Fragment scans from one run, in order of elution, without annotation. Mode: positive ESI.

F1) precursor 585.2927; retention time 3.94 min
97.0625/13
135.0024/17
203.0542/26
229.1360/14
243.9397/20
282.9041/16
314.9485/12
336.1463/19
339.1891/12
349.2246/14
362.4010/16
365.1568/13
369.0195/21
379.2010/19
392.0232/13
398.9215/17
401.1865/13
409.2833/24
411.8480/18
414.0602/23
423.2346/14
433.1844/14
435.7771/19
436.8995/20
451.0014/13
465.1383/18
480.5487/13
483.4981/15
489.7982/12
489.9876/19
515.2170/17
516.2023/16
526.8465/12
566.3389/18
583.2720/12
585.2883/100

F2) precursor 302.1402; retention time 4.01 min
98.9757/34
105.0722/33
109.1001/42
110.0672/36
112.9915/82
116.0727/41
124.9881/36
138.9856/41
147.0323/45
148.0639/41
149.0169/56
156.9877/43
158.9967/100
167.0898/32
175.0047/42
175.0284/38
183.0865/35
184.0762/46
195.0521/38
199.0246/35
199.0976/38
206.0372/34
212.1066/45
215.0612/44
217.0416/36
217.0739/37
223.0672/36
224.0787/36
232.0918/43
244.1262/36
245.0736/40
247.0799/36
258.9056/43
270.1010/34
277.1003/34
284.1267/41

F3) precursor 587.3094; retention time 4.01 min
104.1054/19
158.0243/20
173.0775/23
184.0708/16
229.0758/26
249.1866/27
265.1327/18
269.1533/21
270.1206/19
275.1979/17
282.1280/17
293.0594/27
293.1787/16
295.2098/19
297.8968/15
299.9096/22
313.1279/17
367.1599/26
409.2268/15
416.9852/16
421.9048/19
422.9193/16
427.1248/19
429.0066/23
434.3905/21
435.3118/19
442.8056/17
452.9434/16
465.4516/23
467.7688/21
482.7937/21
513.8220/15
517.2427/16
547.1192/18
582.1434/15
585.2900/100

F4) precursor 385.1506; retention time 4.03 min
109.0256/15
130.9995/16
141.0224/21
155.0610/16
159.1169/15
162.9176/16
177.1092/16
186.9385/19
188.9110/15
194.9714/18
195.0610/58
203.0183/16
203.1448/17
204.1019/17
213.0702/100
214.0788/17
217.9073/17
223.0551/17
224.0758/20
225.1108/17
232.0795/21
233.1298/18
237.0632/18
250.0952/21
255.0960/18
261.0394/16
270.1172/22
271.1452/16
281.0981/45
282.1072/16
293.0422/17
298.1336/15
299.1107/15
311.1137/20
317.0533/18
385.1502/48

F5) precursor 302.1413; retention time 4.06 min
104.1032/64
113.1133/82
117.0179/78
129.0206/64
129.0929/55
130.0489/75
133.0827/83
142.0120/64
149.0923/58
154.0193/63
166.0621/63
167.0047/68
170.9993/84
177.0534/68
178.0585/72
183.0405/86
188.9492/100
190.0862/71
196.0732/78
201.0594/71
205.0781/59
209.0617/72
210.8208/79
217.0882/93
220.0747/75
220.9417/64
221.1064/78
230.0947/86
232.9382/67
233.0961/75
239.8812/70
251.0906/66
257.8879/58
262.9365/58
265.0967/97
287.1102/62

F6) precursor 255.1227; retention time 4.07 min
72.9019/7
97.0662/11
97.9920/10
102.9469/9
115.9610/5
116.0039/11
117.9584/8
123.0375/10
131.0107/8
139.0510/6
140.9112/6
152.0621/23
153.0648/15
154.0167/7
155.0558/9
157.0123/8
158.9309/9
165.0682/24
166.0717/9
167.0832/100
168.0870/19
170.0558/8
179.0637/5
181.0158/10
184.9815/5
191.0394/7
200.0391/8
201.9436/9
209.1192/9
211.0548/6
216.9268/10
228.9097/6
252.8944/9

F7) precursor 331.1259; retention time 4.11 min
97.0622/11
98.9755/23
131.0002/34
146.0194/17
147.0312/17
154.1203/11
156.0361/14
159.0663/13
161.0125/12
165.0912/14
178.0726/53
188.0827/14
189.1367/12
197.0160/12
199.0296/11
203.0281/11
204.1327/13
207.1465/11
213.0864/12
222.0807/11
228.0599/14
237.0228/14
241.0938/13
250.0949/100
251.1026/14
255.1431/12
263.1022/15
281.1065/17
282.9133/12
286.0990/12
287.0491/13
288.9438/14
297.0583/11
299.1156/18
304.9306/12
329.1982/12

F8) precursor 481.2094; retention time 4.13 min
119.0850/8
127.0387/7
135.0019/6
166.9375/9
181.0826/8
194.9403/6
195.1015/3
210.0179/5
222.8941/5
225.1132/4
251.1217/8
253.1094/6
269.0415/6
280.9183/6
283.1476/10
292.2516/5
323.8428/6
347.1180/5
349.0971/4
353.9292/5
377.1485/6
379.9210/3
385.2072/3
387.1548/7
388.4678/10
392.9761/5
401.2211/5
433.0380/4
441.3021/4
453.0395/6
453.8192/5
467.5350/2
478.1419/2
479.2305/7
481.2023/100

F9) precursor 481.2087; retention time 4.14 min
107.9641/4
111.0484/6
130.9970/7
150.9766/5
153.0550/6
205.9111/5
209.0728/5
217.0999/4
221.8734/5
231.1222/5
231.9156/5
249.0856/7
257.0735/6
261.7856/7
262.9622/8
266.9208/9
269.0222/6
282.9136/6
304.9761/4
306.8593/7
307.1138/4
313.3781/9
319.1486/6
320.1434/5
323.9041/4
337.0292/5
345.1744/4
361.1645/7
386.9438/6
394.9516/4
399.1552/5
415.1535/4
418.8233/6
449.5139/6
466.2325/7
481.2063/100

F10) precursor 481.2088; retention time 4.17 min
111.0780/11
122.0903/10
173.0801/14
188.9166/12
194.9353/12
197.0752/14
239.0715/14
247.1268/11
254.9245/10
260.9784/9
263.0854/10
268.8921/18
284.8455/9
292.9231/14
304.8758/14
309.1756/11
310.9102/11
311.7390/11
319.1512/12
319.8876/15
320.1048/13
333.1281/10
335.0014/12
362.8746/16
372.0842/10
375.1810/9
376.2264/15
395.2094/12
407.2122/11
421.2061/11
424.2709/12
424.9681/9
442.3031/11
463.0887/12
463.1787/11
481.2048/100

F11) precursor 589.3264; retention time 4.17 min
167.1103/14
184.0788/12
203.1024/10
214.1107/11
250.9522/9
288.1603/8
295.2063/9
297.8108/8
304.1639/15
341.1013/9
355.1293/12
355.9887/7
363.2007/12
366.2642/10
376.1917/7
386.9327/14
390.9362/11
391.2510/8
413.2182/9
420.1284/7
420.9202/12
427.2646/7
431.0205/9
453.8756/13
478.0649/11
483.0210/10
489.1288/11
496.9284/8
504.0566/10
513.1183/12
515.1129/10
524.1409/7
556.3048/11
586.2899/9
587.3055/25
589.3177/100

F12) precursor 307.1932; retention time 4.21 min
91.0694/20
95.9848/22
105.0698/24
109.0999/100
109.1188/17
110.1086/13
114.9173/19
121.1002/17
127.1104/15
131.0014/20
133.1077/24
137.0572/26
137.0981/14
140.9795/20
151.8874/17
155.1052/14
156.0361/20
157.1044/12
164.8713/17
169.0527/22
169.9544/19
173.1345/21
181.0503/20
189.1267/14
210.9013/17
223.0337/31
223.9471/17
227.0582/18
231.0734/21
237.0778/14
255.0953/15
258.0536/20
261.1351/14
272.9334/16
291.2147/15
305.1580/36

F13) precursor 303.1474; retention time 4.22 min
98.9516/73
109.1024/63
117.9950/65
119.0936/87
130.9981/63
133.0894/67
140.9842/69
171.0198/58
172.9355/37
174.9883/53
175.0172/71
183.1074/100
207.0518/56
209.9832/74
211.9778/36
212.0619/49
214.9145/63
215.1334/62
218.8979/62
219.1777/71
220.9343/77
223.0694/59
223.0961/69
229.0719/41
231.0038/56
232.0486/82
234.9285/54
235.1268/73
238.9477/50
239.1169/47
252.1129/46
258.1591/63
259.0424/55
259.0937/86
282.9098/69
289.1027/60

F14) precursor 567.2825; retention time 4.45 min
184.0784/12
195.0905/10
197.0691/10
201.0367/13
226.9505/14
227.9500/11
262.9136/12
269.1721/17
273.1836/10
291.1233/11
293.1200/16
294.9082/14
296.1090/9
315.0394/13
344.1470/10
353.1956/18
353.2220/10
355.1709/10
359.1641/10
365.8749/12
381.2800/11
385.1721/14
389.1704/10
389.2489/12
397.2884/16
416.3503/13
436.4741/11
437.0939/11
440.1867/9
444.3008/14
451.8797/9
467.1609/14
475.1874/12
534.3127/9
565.2589/25
567.2782/100

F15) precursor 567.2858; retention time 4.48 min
122.0284/71
136.1211/94
162.9705/78
173.0918/62
181.9915/79
184.0809/100
214.9992/67
251.0806/72
269.1197/65
274.1876/69
287.1063/61
296.1602/56
301.1887/69
321.8580/60
325.1297/79
346.8991/78
364.9121/72
368.3876/64
370.8211/75
377.0363/64
384.9141/65
386.9315/74
389.0681/64
404.8649/57
405.2133/74
406.0270/62
425.2130/72
429.1701/74
462.8646/86
475.0916/71
479.2216/86
511.1440/82
551.2683/65
558.4785/65
564.3967/57
565.2462/79

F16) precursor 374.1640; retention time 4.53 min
130.9975/19
147.0265/20
158.9951/29
164.0628/19
172.0705/19
178.1248/19
180.0709/29
208.0815/22
211.1039/21
212.1023/25
219.0189/23
219.0513/19
220.0982/21
221.1032/18
224.0707/22
225.2866/19
228.0883/21
235.0951/19
237.0873/100
238.0859/24
238.8649/19
243.0882/23
244.0971/70
250.1169/22
251.0903/32
252.0937/65
252.1638/19
253.1090/20
264.1138/21
284.1218/25
287.0459/20
287.1221/23
290.1022/18
293.1343/19
294.1295/20
333.1165/37

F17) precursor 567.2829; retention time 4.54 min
107.0459/6
109.1004/7
156.0986/8
158.9637/7
184.0706/6
185.0412/11
205.1238/6
226.9538/6
235.1273/6
259.0751/8
260.0787/5
262.9237/7
273.1972/6
280.8589/5
282.9071/6
283.1214/6
291.0558/6
299.1997/7
301.2170/8
309.1053/6
319.1545/6
320.9917/7
351.1721/6
357.1195/5
358.0905/6
366.2334/7
376.1913/8
407.2359/6
408.2325/7
439.1232/7
445.0149/7
459.2162/5
467.2477/6
504.1679/6
565.2631/8
567.2776/100

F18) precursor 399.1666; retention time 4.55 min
134.9167/12
149.0583/14
149.0996/20
158.9662/18
169.0505/19
174.1446/17
175.0703/12
182.0188/21
194.9324/17
195.0610/32
196.0661/13
198.8953/22
200.9551/19
201.9919/13
203.0285/13
205.9027/15
209.0786/72
210.0802/31
211.0926/13
211.9088/15
213.0714/74
222.8886/18
226.1181/12
229.1659/20
240.9182/14
241.9275/14
265.0903/16
275.1646/13
288.1364/12
291.1102/15
295.1147/100
296.1122/16
299.1128/18
300.1120/19
360.8186/16
371.1516/19

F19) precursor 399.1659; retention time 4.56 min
97.9900/13
98.9755/13
99.0805/17
109.0296/13
119.0460/18
147.1182/12
153.0451/15
169.0529/17
176.0705/15
187.9109/12
195.0630/24
204.8813/17
209.0762/58
213.0732/71
215.0811/13
217.9451/13
229.8681/17
253.1185/12
253.9684/14
254.0540/14
255.0701/14
271.1677/14
273.1113/12
285.2078/16
291.0928/17
295.1172/100
296.1166/31
297.1254/14
299.1115/18
300.1185/15
305.0490/13
311.1166/13
359.8510/12
375.1494/12
381.3268/13
399.1600/34

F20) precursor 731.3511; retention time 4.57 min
107.9702/63
135.0529/67
195.0989/79
269.1820/52
270.0251/55
288.9203/54
294.9527/60
368.2811/43
373.9014/90
421.0214/100
439.2019/84
457.1198/54
471.1139/55
471.7923/69
483.8908/49
486.8592/78
499.1792/60
506.2071/88
513.7847/45
526.8361/46
545.1831/46
557.2428/64
562.3188/54
565.2344/61
573.3306/69
591.6885/66
609.6870/70
620.2833/63
621.3048/54
638.0093/43
645.7996/63
650.7453/90
669.6758/72
677.1385/39
729.3228/46
729.4443/61

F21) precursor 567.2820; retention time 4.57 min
95.0823/8
104.1072/11
107.0849/7
137.0540/9
142.9431/7
147.1182/9
159.1191/10
170.0895/9
184.0769/10
199.0831/9
203.0480/7
203.0963/13
256.0883/12
257.1659/9
277.1320/9
299.1993/8
324.8574/8
343.1472/9
351.2648/10
364.8023/12
368.9192/9
372.0412/8
400.1828/11
412.9220/8
436.8277/8
438.1432/9
453.2219/11
454.8419/8
454.8843/7
479.2221/9
494.2070/8
495.2207/8
549.3407/7
555.2385/10
565.2817/11
567.2789/100

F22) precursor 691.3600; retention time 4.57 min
130.0511/16
133.0964/14
158.1015/16
158.9585/14
159.1141/40
160.1224/13
171.1033/15
173.0517/21
177.1195/19
178.1380/22
179.1489/20
187.0552/16
195.1367/15
202.0595/18
217.9451/20
229.1385/16
243.1192/15
248.2068/18
249.1515/16
251.1650/15
269.1721/100
270.1821/46
277.2241/13
282.0237/14
295.0894/15
332.9530/14
349.2349/14
355.1885/14
359.2321/17
395.2363/13
437.9640/16
460.2740/18
474.2249/18
478.9564/18
559.8156/14
630.1063/14

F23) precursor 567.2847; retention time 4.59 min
104.1064/9
110.9708/7
135.0807/10
201.0255/6
205.0495/7
214.9148/7
215.0199/7
223.1588/8
227.1725/7
237.1118/7
251.0715/6
259.0716/7
283.1077/7
291.1234/6
291.2015/6
338.8548/7
375.8822/8
388.9900/8
407.1793/8
413.3145/8
434.2651/8
446.0815/6
457.8818/6
460.0862/7
469.2081/11
470.2102/7
484.9641/7
495.0127/7
497.1981/7
512.3513/11
533.2784/8
536.1363/6
565.2014/6
565.2578/10
565.2888/11
567.2766/100

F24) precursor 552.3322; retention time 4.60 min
104.1044/39
104.1296/19
122.0265/18
143.1073/15
165.0224/17
177.0904/21
184.0711/100
185.0756/27
186.0712/17
191.1027/17
239.9951/15
251.0620/18
260.1747/16
281.1021/16
309.1604/17
338.9061/21
365.0153/23
398.6503/26
400.2971/14
415.2761/21
428.2970/15
439.2687/16
447.2581/15
447.9624/15
452.2285/23
454.1164/18
471.2436/16
478.8258/18
521.1279/19
532.3137/15
534.3010/39
536.3135/15
537.3028/18
537.3536/18
538.2767/17
550.3535/15

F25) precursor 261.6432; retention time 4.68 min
95.0863/75
109.1044/65
113.9851/71
130.0241/76
147.1184/80
156.0340/71
157.0300/88
163.0649/99
183.1133/80
184.9953/85
190.1028/81
191.0067/75
191.0810/100
192.0892/73
194.9464/92
199.1570/72
201.0963/76
202.1759/64
205.0869/65
211.1390/69
213.1246/87
240.1004/72
240.1466/95
244.1178/95
253.1322/79
256.7548/76

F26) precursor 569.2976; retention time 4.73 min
145.0352/5
149.0995/5
158.9610/5
184.0775/5
243.0293/5
255.1688/6
267.0704/5
273.1739/5
282.8969/5
295.0724/5
305.1464/7
322.1763/5
327.1393/5
332.0930/4
341.1565/5
353.8809/6
370.8791/5
371.9684/5
388.2407/6
392.3652/6
407.2424/6
414.9670/5
438.8935/4
441.8337/6
442.9513/5
457.2099/5
466.9462/5
471.2178/6
473.1942/5
544.2636/5
553.4067/4
567.2000/4
567.2777/24
567.3335/4
567.5934/4
569.2927/100

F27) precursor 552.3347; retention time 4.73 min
104.1043/28
105.1108/14
113.9616/13
120.0819/14
125.0011/12
132.9840/13
145.0999/18
156.1059/14
179.1436/11
184.0732/100
185.0772/27
191.1000/15
200.1911/12
204.1528/13
229.1306/18
246.1449/12
258.1216/14
269.1646/16
277.2178/14
278.2232/13
296.1263/16
315.9199/12
345.2076/11
351.2585/16
367.4453/17
385.2310/18
422.0431/15
423.0576/12
447.2677/13
452.2399/16
453.2511/12
463.2592/16
482.5260/13
518.3240/12
534.3329/16
536.3115/13

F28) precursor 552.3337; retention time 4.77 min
104.1058/27
105.1089/9
122.0287/8
135.1179/8
147.0412/8
184.0721/100
185.0789/7
186.0830/9
227.1895/11
253.1575/7
255.1501/7
255.1770/7
259.2034/8
269.1629/8
271.1649/15
279.1539/8
280.8257/8
283.2086/8
315.2556/7
349.1761/8
350.8702/7
352.2621/14
367.1788/8
370.8336/7
397.2059/7
411.2946/9
413.2777/9
419.1172/11
422.2604/8
457.2338/8
462.2881/9
472.0613/10
517.2993/9
534.2679/7
534.3204/23
552.3297/12

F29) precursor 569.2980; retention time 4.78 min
104.1047/5
116.0597/5
131.0792/4
143.0932/5
175.0335/4
184.0734/13
185.0859/4
202.1094/4
217.0268/3
224.0877/3
228.0585/3
252.1483/4
277.0827/4
305.1606/3
353.2450/4
387.2183/3
391.2547/4
407.2317/6
408.2468/3
431.1813/3
443.8402/4
458.2052/5
467.1660/5
471.2233/7
472.2237/4
476.4254/3
478.1733/3
485.2320/3
487.2109/3
526.2477/4
535.2731/3
536.3582/3
549.2855/3
566.3137/6
567.2736/4
569.2932/100

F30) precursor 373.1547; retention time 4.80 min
93.0651/19
109.0234/21
111.0421/23
117.0738/18
127.0747/22
149.0531/20
161.0606/23
179.0637/18
179.0823/20
187.1097/22
197.1056/23
211.0954/80
219.0543/30
220.0633/24
220.1016/20
223.0726/20
227.1335/19
228.0493/21
251.0892/51
269.1180/20
274.1781/20
283.1144/20
289.0963/23
291.1914/20
292.1265/100
293.0554/52
293.1248/24
294.0477/19
294.1290/23
295.0861/20
304.1008/19
306.9324/20
324.1118/23
329.2015/21
352.8894/21
356.1645/24

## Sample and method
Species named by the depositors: Scleractinia
Instrument: maXis
Preparation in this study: Scrapings from ARMS units extracted and analysed by LC-MS/MS on a Bruker maXis qTOF.
Material: ARMS unit scrapings
Method: maXis qTOF LC-MS
Setting: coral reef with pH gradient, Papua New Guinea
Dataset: Papua New Guinea pH gradient ARMS
